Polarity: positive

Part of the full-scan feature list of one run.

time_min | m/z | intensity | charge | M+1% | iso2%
17.42 | 341.268 | 2.0e1 | - | - | -
17.42 | 715.690 | 1.8e1 | - | - | -
17.43 | 670.621 | 4.4e1 | - | - | -
17.43 | 656.594 | 4.2e1 | - | - | -
17.43 | 543.464 | 2.2e1 | - | - | -
17.43 | 481.459 | 1.5e1 | - | - | -
17.44 | 688.656 | 4.8e1 | - | - | -
17.44 | 600.548 | 4.1e1 | - | - | -
17.44 | 734.732 | 3.9e1 | - | - | -
17.44 | 675.660 | 3.8e1 | - | - | -
17.44 | 693.722 | 2.2e1 | - | - | -
17.44 | 459.336 | 1.8e1 | - | - | -
17.44 | 504.450 | 1.7e1 | - | - | -
17.44 | 635.627 | 4.8e1 | - | - | -
17.44 | 534.503 | 3.7e1 | - | - | -
17.44 | 561.509 | 3.6e1 | - | - | -
17.44 | 547.497 | 3.1e1 | - | - | -
17.44 | 335.276 | 2.1e1 | - | - | -
17.44 | 695.503 | 2.1e1 | - | - | -
17.44 | 713.659 | 1.8e1 | - | - | -
17.45 | 661.638 | 4.5e1 | - | - | -
17.45 | 795.560 | 4.1e1 | - | - | -
17.45 | 700.653 | 4.0e1 | - | - | -
17.45 | 866.512 | 3.4e1 | - | - | -
17.45 | 685.623 | 3.2e1 | - | - | -
17.45 | 621.425 | 2.3e1 | - | - | -
17.46 | 522.498 | 4.4e1 | - | - | -
17.46 | 904.520 | 3.7e1 | - | - | -
17.46 | 557.473 | 2.6e1 | - | - | -
17.46 | 473.346 | 2.1e1 | - | - | -
17.46 | 484.383 | 1.8e1 | - | - | -
17.46 | 410.362 | 1.8e1 | - | - | -
17.47 | 577.549 | 4.7e1 | - | - | -
17.47 | 637.638 | 4.5e1 | - | - | -
17.47 | 669.595 | 3.4e1 | - | - | -
17.47 | 508.490 | 2.9e1 | - | - | -
17.47 | 686.444 | 2.9e1 | - | - | -
17.47 | 541.552 | 2.3e1 | - | - | -
17.48 | 654.593 | 4.7e1 | - | - | -
17.48 | 539.528 | 4.7e1 | - | - | -
17.48 | 677.680 | 3.2e1 | - | - | -
17.48 | 556.584 | 3.1e1 | - | - | -
17.48 | 583.596 | 2.9e1 | - | - | -
17.48 | 528.426 | 1.9e1 | - | - | -
17.49 | 524.519 | 4.7e1 | - | - | -
17.49 | 615.565 | 4.4e1 | - | - | -
17.49 | 686.656 | 3.4e1 | - | - | -
17.49 | 698.657 | 3.4e1 | - | - | -
17.49 | 406.332 | 3.2e1 | - | - | -
17.49 | 625.539 | 2.1e1 | - | - | -
17.49 | 585.618 | 1.4e1 | - | - | -
17.49 | 149.940 | 1.0e1 | - | - | -
17.50 | 684.638 | 3.9e1 | - | - | -
17.50 | 537.519 | 3.4e1 | - | - | -
17.50 | 512.518 | 3.0e1 | - | - | -
17.50 | 726.681 | 2.5e1 | - | - | -
17.50 | 717.695 | 2.2e1 | - | - | -
17.50 | 341.273 | 2.0e1 | - | - | -
17.50 | 493.454 | 1.6e1 | - | - | -
17.50 | 485.380 | 1.4e1 | - | - | -
17.50 | 554.563 | 5.1e1 | - | - | -
17.50 | 692.686 | 4.9e1 | - | - | -
17.50 | 661.469 | 4.0e1 | - | - | -
17.50 | 385.296 | 3.5e1 | - | - | -
17.50 | 532.484 | 3.2e1 | - | - | -
17.50 | 508.473 | 2.8e1 | - | - | -
17.50 | 626.660 | 2.5e1 | - | - | -
17.50 | 518.471 | 1.9e1 | - | - | -
17.51 | 522.509 | 4.5e1 | - | - | -
17.51 | 657.601 | 4.3e1 | - | - | -
17.51 | 714.672 | 4.1e1 | - | - | -
17.51 | 559.497 | 3.2e1 | - | - | -
17.51 | 746.719 | 2.8e1 | - | - | -
17.52 | 628.575 | 4.4e1 | - | - | -
17.53 | 720.711 | 4.6e1 | - | - | -
17.53 | 751.525 | 3.5e1 | - | - | -
17.53 | 124.093 | 1.5e1 | - | - | -
17.54 | 563.531 | 4.6e1 | - | - | -
17.54 | 549.506 | 3.8e1 | - | - | -
17.54 | 756.708 | 3.5e1 | - | - | -
17.54 | 521.481 | 2.5e1 | - | - | -
17.54 | 765.521 | 2.5e1 | - | - | -
17.54 | 733.744 | 1.9e1 | - | - | -
17.54 | 391.290 | 1.8e1 | - | - | -
17.55 | 614.556 | 4.6e1 | - | - | -
17.55 | 598.616 | 3.0e1 | - | - | -
17.55 | 561.515 | 3.0e1 | - | - | -
17.55 | 506.462 | 2.1e1 | - | - | -
17.55 | 495.472 | 1.8e1 | - | - | -
17.55 | 331.218 | 1.7e1 | - | - | -
17.55 | 407.335 | 1.3e1 | - | - | -
17.55 | 706.685 | 4.8e1 | - | - | -
17.55 | 549.520 | 3.9e1 | - | - | -
17.55 | 112.089 | 2.5e1 | - | - | -
17.55 | 304.987 | 1.5e1 | - | - | -
17.56 | 716.687 | 4.0e1 | - | - | -
17.56 | 551.535 | 3.7e1 | - | - | -
17.56 | 671.618 | 3.2e1 | - | - | -
17.56 | 695.626 | 2.9e1 | - | - | -
17.56 | 511.495 | 2.4e1 | - | - | -
17.56 | 505.451 | 2.1e1 | - | - | -
17.56 | 569.593 | 2.1e1 | - | - | -
17.56 | 703.515 | 1.4e1 | - | - | -
17.57 | 401.292 | 4.2e1 | - | - | -
17.57 | 313.239 | 3.0e1 | - | - | -
17.57 | 659.626 | 3.0e1 | - | - | -
17.57 | 697.654 | 2.8e1 | - | - | -
17.57 | 425.368 | 1.5e1 | - | - | -
17.57 | 727.710 | 1.4e1 | - | - | -
17.57 | 463.397 | 1.0e1 | - | - | -
17.58 | 690.677 | 5.1e1 | 1 | 65 | -
17.58 | 708.692 | 4.1e1 | - | - | -
17.58 | 100.115 | 3.9e1 | - | - | -
17.58 | 102.129 | 3.7e1 | - | - | -
17.58 | 489.340 | 2.7e1 | - | - | -
17.58 | 877.714 | 1.4e1 | - | - | -
17.58 | 355.294 | 1.2e1 | - | - | -
17.59 | 548.511 | 4.6e1 | - | - | -
17.60 | 581.567 | 5.1e1 | - | - | -
17.60 | 623.617 | 4.6e1 | - | - | -
17.60 | 135.006 | 1.9e1 | - | - | -
17.60 | 124.086 | 1.2e1 | - | - | -
17.61 | 679.655 | 3.9e1 | - | - | -
17.61 | 145.991 | 3.8e1 | - | - | -
17.61 | 534.496 | 3.4e1 | - | - | -
17.61 | 443.323 | 3.1e1 | - | - | -
17.61 | 304.982 | 2.0e1 | - | - | -
17.61 | 774.797 | 1.1e1 | - | - | -
17.61 | 515.445 | 9.7e0 | - | - | -
17.61 | 603.555 | 4.8e1 | - | - | -
17.61 | 670.611 | 4.6e1 | - | - | -
17.61 | 445.321 | 4.5e1 | - | - | -
17.61 | 751.538 | 3.6e1 | - | - | -
17.61 | 573.501 | 3.4e1 | - | - | -
17.61 | 782.178 | 2.1e1 | - | - | -
17.61 | 190.989 | 1.6e1 | - | - | -
17.62 | 158.966 | 5.1e1 | - | - | -
17.62 | 708.512 | 3.7e1 | - | - | -
17.62 | 710.666 | 3.0e1 | - | - | -
17.62 | 487.370 | 3.0e1 | - | - | -
17.62 | 273.175 | 2.4e1 | - | - | -
17.63 | 129.991 | 3.0e1 | - | - | -
17.63 | 903.717 | 2.7e1 | - | - | -
17.63 | 406.331 | 2.7e1 | - | - | -
17.63 | 527.540 | 1.5e1 | - | - | -
17.64 | 551.530 | 4.2e1 | - | - | -
17.64 | 430.919 | 3.9e1 | - | - | -
17.64 | 696.647 | 3.6e1 | - | - | -
17.64 | 643.599 | 3.5e1 | - | - | -
17.64 | 695.634 | 3.3e1 | - | - | -
17.64 | 761.620 | 2.5e1 | - | - | -
17.64 | 362.927 | 2.4e1 | - | - | -
17.64 | 566.897 | 1.8e1 | - | - | -
17.64 | 720.547 | 1.7e1 | - | - | -
17.64 | 605.904 | 1.5e1 | - | - | -
17.64 | 147.988 | 1.4e1 | - | - | -
17.64 | 250.180 | 1.3e1 | - | - | -
17.64 | 197.981 | 1.3e1 | - | - | -
17.65 | 589.546 | 4.6e1 | - | - | -
17.65 | 700.666 | 4.5e1 | - | - | -
17.65 | 600.541 | 4.4e1 | - | - | -
17.65 | 584.615 | 3.3e1 | - | - | -
17.65 | 756.719 | 2.2e1 | - | - | -
17.65 | 498.900 | 1.9e1 | - | - | -
17.66 | 628.573 | 5.1e1 | - | - | -
17.66 | 668.639 | 5.0e1 | - | - | -
17.66 | 401.940 | 1.9e1 | - | - | -
17.66 | 452.412 | 1.9e1 | - | - | -
17.66 | 466.440 | 1.5e1 | - | - | -
17.66 | 380.345 | 1.5e1 | - | - | -
17.66 | 601.537 | 4.5e1 | - | - | -
17.66 | 575.534 | 4.4e1 | - | - | -
17.66 | 599.529 | 4.0e1 | - | - | -
17.66 | 529.433 | 2.9e1 | - | - | -
17.66 | 685.634 | 2.9e1 | - | - | -
17.66 | 525.513 | 2.8e1 | - | - | -
17.66 | 498.506 | 2.6e1 | - | - | -
17.66 | 904.745 | 1.4e1 | - | - | -
17.68 | 702.677 | 4.7e1 | - | - | -
17.68 | 639.669 | 2.5e1 | - | - | -
17.68 | 493.455 | 2.0e1 | - | - | -
17.68 | 478.449 | 1.6e1 | - | - | -
17.69 | 577.538 | 4.7e1 | - | - | -
17.69 | 709.682 | 3.9e1 | - | - | -
17.69 | 366.329 | 1.8e1 | - | - | -
17.69 | 341.269 | 1.6e1 | - | - | -
17.69 | 773.660 | 1.3e1 | - | - | -
17.70 | 536.516 | 5.1e1 | - | - | -
17.70 | 726.672 | 2.6e1 | - | - | -
17.70 | 385.302 | 2.5e1 | - | - | -
17.70 | 492.453 | 2.3e1 | - | - | -
17.70 | 584.621 | 2.2e1 | - | - | -
17.70 | 484.495 | 1.9e1 | - | - | -
17.70 | 919.724 | 1.8e1 | - | - | -
17.70 | 512.407 | 1.2e1 | - | - | -
17.71 | 548.523 | 4.3e1 | - | - | -
17.71 | 641.584 | 4.1e1 | - | - | -
17.71 | 637.649 | 4.1e1 | - | - | -
17.71 | 684.644 | 3.9e1 | - | - | -
17.71 | 714.671 | 3.8e1 | - | - | -
17.71 | 547.500 | 3.6e1 | - | - | -
17.71 | 626.559 | 3.4e1 | - | - | -
17.71 | 217.114 | 2.8e1 | - | - | -
17.71 | 555.570 | 2.7e1 | - | - | -
17.71 | 540.441 | 1.3e1 | - | - | -
17.72 | 534.507 | 4.9e1 | - | - | -
17.72 | 560.519 | 4.3e1 | - | - | -
17.72 | 512.521 | 3.7e1 | - | - | -
17.72 | 440.368 | 2.2e1 | - | - | -
17.72 | 553.552 | 5.0e1 | - | - | -
17.72 | 663.650 | 4.9e1 | - | - | -
17.72 | 613.533 | 3.7e1 | - | - | -
17.72 | 685.626 | 3.6e1 | - | - | -
17.72 | 679.687 | 3.2e1 | - | - | -
17.72 | 583.596 | 3.0e1 | - | - | -
17.72 | 506.457 | 2.6e1 | - | - | -
17.73 | 521.484 | 3.4e1 | - | - | -
17.73 | 689.687 | 3.2e1 | - | - | -
17.73 | 545.480 | 3.1e1 | - | - | -
17.73 | 709.503 | 2.2e1 | - | - | -
17.73 | 500.519 | 1.9e1 | - | - | -
17.74 | 487.372 | 2.3e1 | - | - | -
17.74 | 543.457 | 2.3e1 | - | - | -
17.74 | 754.698 | 2.2e1 | - | - | -
17.74 | 482.470 | 1.3e1 | - | - | -
17.74 | 339.344 | 1.2e1 | - | - | -
17.74 | 149.935 | 1.2e1 | - | - | -
17.75 | 643.584 | 4.4e1 | - | - | -
17.75 | 522.501 | 4.0e1 | - | - | -
17.75 | 557.477 | 3.9e1 | - | - | -
17.75 | 683.631 | 3.7e1 | - | - | -
17.75 | 744.758 | 2.6e1 | - | - | -
17.75 | 583.501 | 2.3e1 | - | - | -
17.75 | 713.675 | 2.1e1 | - | - | -
17.75 | 124.089 | 1.5e1 | - | - | -
17.75 | 541.450 | 1.5e1 | - | - | -
17.76 | 563.533 | 5.1e1 | - | - | -
17.76 | 549.512 | 4.6e1 | - | - | -
17.76 | 671.609 | 4.5e1 | - | - | -
17.76 | 520.487 | 3.9e1 | - | - | -
17.76 | 510.505 | 3.2e1 | - | - | -
17.76 | 519.476 | 3.0e1 | - | - | -
17.76 | 597.624 | 2.7e1 | - | - | -
17.76 | 313.238 | 2.7e1 | - | - | -
17.76 | 556.575 | 2.6e1 | - | - | -
17.76 | 556.451 | 2.4e1 | - | - | -
17.76 | 479.438 | 1.6e1 | - | - | -
17.76 | 449.372 | 1.6e1 | - | - | -
17.77 | 573.505 | 4.6e1 | - | - | -
17.77 | 657.607 | 4.4e1 | - | - | -
17.77 | 627.563 | 3.8e1 | - | - | -
17.77 | 385.297 | 3.2e1 | - | - | -
17.77 | 217.109 | 3.1e1 | - | - | -
17.77 | 569.594 | 2.9e1 | - | - | -
17.77 | 685.441 | 2.0e1 | - | - | -
17.77 | 674.653 | 5.0e1 | - | - | -
17.77 | 623.632 | 4.8e1 | - | - | -
17.77 | 524.520 | 4.2e1 | - | - | -
17.77 | 551.534 | 4.1e1 | - | - | -
17.77 | 526.535 | 4.0e1 | - | - | -
17.77 | 498.496 | 3.0e1 | - | - | -
17.77 | 705.520 | 2.3e1 | - | - | -
17.77 | 438.387 | 1.3e1 | - | - | -
17.77 | 135.003 | 1.1e1 | - | - | -
17.78 | 567.570 | 4.3e1 | - | - | -
17.78 | 494.466 | 2.7e1 | - | - | -
17.79 | 561.508 | 4.5e1 | - | - | -
17.79 | 586.531 | 4.2e1 | - | - | -
17.79 | 697.660 | 3.3e1 | - | - | -
17.79 | 559.489 | 3.3e1 | - | - | -
17.80 | 649.653 | 4.6e1 | - | - | -
17.82 | 375.800 | 4.9e1 | - | - | -
17.82 | 192.984 | 4.7e1 | - | - | -
17.82 | 107.963 | 3.8e1 | - | - | -
17.82 | 611.644 | 2.6e1 | - | - | -
17.83 | 139.928 | 3.9e1 | - | - | -
17.83 | 389.812 | 3.5e1 | - | - | -
17.83 | 178.996 | 3.1e1 | - | - | -
17.83 | 158.006 | 4.6e1 | - | - | -
17.83 | 360.817 | 2.9e1 | - | - | -
17.84 | 259.887 | 4.6e1 | - | - | -
17.84 | 342.809 | 2.9e1 | - | - | -
17.84 | 430.744 | 2.4e1 | - | - | -
17.85 | 155.974 | 2.3e1 | - | - | -
17.85 | 434.724 | 2.1e1 | - | - | -
17.86 | 110.521 | 2.9e1 | - | - | -
17.86 | 130.012 | 2.7e1 | - | - | -
17.86 | 487.735 | 2.4e1 | - | - | -
17.86 | 593.659 | 1.4e1 | - | - | -
17.87 | 126.966 | 4.3e1 | - | - | -
17.87 | 117.938 | 2.5e1 | - | - | -
17.87 | 139.472 | 2.1e1 | - | - | -
17.87 | 546.634 | 1.5e1 | - | - | -
17.88 | 425.759 | 3.3e1 | - | - | -
17.88 | 354.839 | 3.2e1 | - | - | -
17.88 | 413.746 | 3.1e1 | - | - | -
17.88 | 446.720 | 2.5e1 | - | - | -
17.88 | 291.864 | 1.5e1 | - | - | -
17.88 | 280.925 | 1.4e1 | - | - | -
17.88 | 461.732 | 1.2e1 | - | - | -
17.88 | 122.971 | 9.1e0 | - | - | -
17.88 | 174.961 | 4.8e1 | - | - | -
17.88 | 133.932 | 4.1e1 | - | - | -
17.88 | 398.764 | 1.3e1 | - | - | -
17.89 | 133.935 | 4.7e1 | - | - | -
17.89 | 293.860 | 2.8e1 | - | - | -
17.90 | 176.973 | 2.1e1 | - | - | -
17.91 | 358.816 | 4.7e1 | - | - | -
17.91 | 201.982 | 3.7e1 | - | - | -
17.91 | 175.956 | 2.2e1 | - | - | -
17.91 | 318.875 | 1.0e1 | - | - | -
17.92 | 163.996 | 2.1e1 | - | - | -
17.93 | 271.896 | 2.5e1 | - | - | -
17.93 | 127.971 | 2.3e1 | - | - | -
17.93 | 346.799 | 1.1e1 | - | - | -
17.94 | 140.963 | 3.5e1 | - | - | -
17.94 | 294.869 | 2.7e1 | - | - | -
17.94 | 454.770 | 1.2e1 | - | - | -
17.95 | 156.970 | 5.0e1 | - | - | -
17.95 | 494.815 | 2.7e1 | - | - | -
17.95 | 116.979 | 9.1e0 | - | - | -
17.96 | 199.992 | 2.8e1 | - | - | -
17.96 | 213.892 | 2.5e1 | - | - | -
17.96 | 127.458 | 1.7e1 | - | - | -
17.96 | 102.016 | 1.3e1 | - | - | -
17.96 | 113.014 | 1.3e1 | - | - | -
17.97 | 304.894 | 4.4e1 | - | - | -
17.97 | 187.967 | 2.4e1 | - | - | -
17.97 | 109.022 | 2.3e1 | - | - | -
17.97 | 105.959 | 1.0e1 | - | - | -
17.98 | 183.986 | 2.4e1 | - | - | -
17.98 | 375.795 | 1.8e1 | - | - | -
17.98 | 409.787 | 1.5e1 | - | - | -
17.98 | 125.474 | 1.4e1 | - | - | -
17.98 | 160.973 | 1.3e1 | - | - | -
17.99 | 110.522 | 3.5e1 | - | - | -
17.99 | 126.963 | 2.8e1 | - | - | -
17.99 | 187.962 | 1.8e1 | - | - | -
17.99 | 404.811 | 1.4e1 | - | - | -
17.99 | 512.825 | 3.4e1 | - | - | -
17.99 | 131.975 | 2.1e1 | - | - | -
17.99 | 136.464 | 1.5e1 | - | - | -
17.99 | 103.960 | 1.2e1 | - | - | -
17.99 | 364.795 | 1.2e1 | - | - | -
18.00 | 263.875 | 4.3e1 | - | - | -
18.00 | 130.010 | 1.7e1 | - | - | -
18.00 | 148.472 | 1.3e1 | - | - | -
18.00 | 206.434 | 1.2e1 | - | - | -
18.00 | 247.948 | 1.0e1 | - | - | -
18.01 | 153.004 | 1.6e1 | - | - | -
18.01 | 358.818 | 1.6e1 | - | - | -
18.01 | 261.374 | 1.3e1 | - | - | -
18.01 | 137.966 | 1.3e1 | - | - | -
18.01 | 163.992 | 1.2e1 | - | - | -
18.01 | 365.790 | 9.1e0 | - | - | -
18.02 | 145.936 | 3.6e1 | - | - | -
18.02 | 480.720 | 2.5e1 | - | - | -
18.02 | 126.966 | 2.2e1 | - | - | -
18.02 | 361.801 | 1.9e1 | - | - | -
18.03 | 140.960 | 2.3e1 | - | - | -
18.04 | 144.986 | 2.6e1 | - | - | -
18.05 | 259.893 | 4.3e1 | - | - | -
18.05 | 115.969 | 3.6e1 | - | - | -
18.05 | 597.644 | 1.3e1 | - | - | -
18.05 | 217.865 | 1.5e1 | - | - | -
18.06 | 304.897 | 3.9e1 | - | - | -
18.06 | 318.799 | 3.4e1 | - | - | -
18.06 | 481.740 | 1.2e1 | - | - | -
18.06 | 180.998 | 1.0e1 | - | - | -
18.07 | 244.878 | 3.0e1 | - | - | -
18.07 | 112.016 | 2.4e1 | - | - | -
18.07 | 406.796 | 1.7e1 | - | - | -
18.07 | 289.903 | 1.4e1 | - | - | -
18.07 | 230.888 | 1.4e1 | - | - | -
18.08 | 276.895 | 2.9e1 | - | - | -
18.09 | 581.659 | 9.1e0 | - | - | -
18.10 | 263.872 | 3.7e1 | - | - | -
18.10 | 509.726 | 3.0e1 | - | - | -
18.10 | 334.791 | 1.6e1 | - | - | -
18.10 | 421.817 | 9.1e0 | - | - | -
18.11 | 247.873 | 2.6e1 | - | - | -
18.11 | 291.862 | 1.3e1 | - | - | -
18.11 | 301.898 | 1.2e1 | - | - | -
18.12 | 108.967 | 1.1e1 | - | - | -
18.13 | 303.885 | 4.2e1 | - | - | -
18.13 | 238.375 | 1.2e1 | - | - | -
18.14 | 235.877 | 1.5e1 | - | - | -
18.14 | 409.789 | 1.2e1 | - | - | -
18.15 | 117.961 | 1.3e1 | - | - | -
18.16 | 318.795 | 3.4e1 | - | - | -
18.16 | 213.885 | 9.9e0 | - | - | -
18.16 | 244.872 | 3.2e1 | - | - | -
18.16 | 140.962 | 2.2e1 | - | - | -
18.17 | 144.983 | 1.4e1 | - | - | -
18.18 | 507.718 | 9.1e0 | - | - | -
18.18 | 155.980 | 9.1e0 | - | - | -
18.19 | 241.892 | 2.2e1 | - | - | -
18.19 | 117.935 | 1.8e1 | - | - | -
18.20 | 117.939 | 3.2e1 | - | - | -
18.21 | 131.972 | 1.8e1 | - | - | -
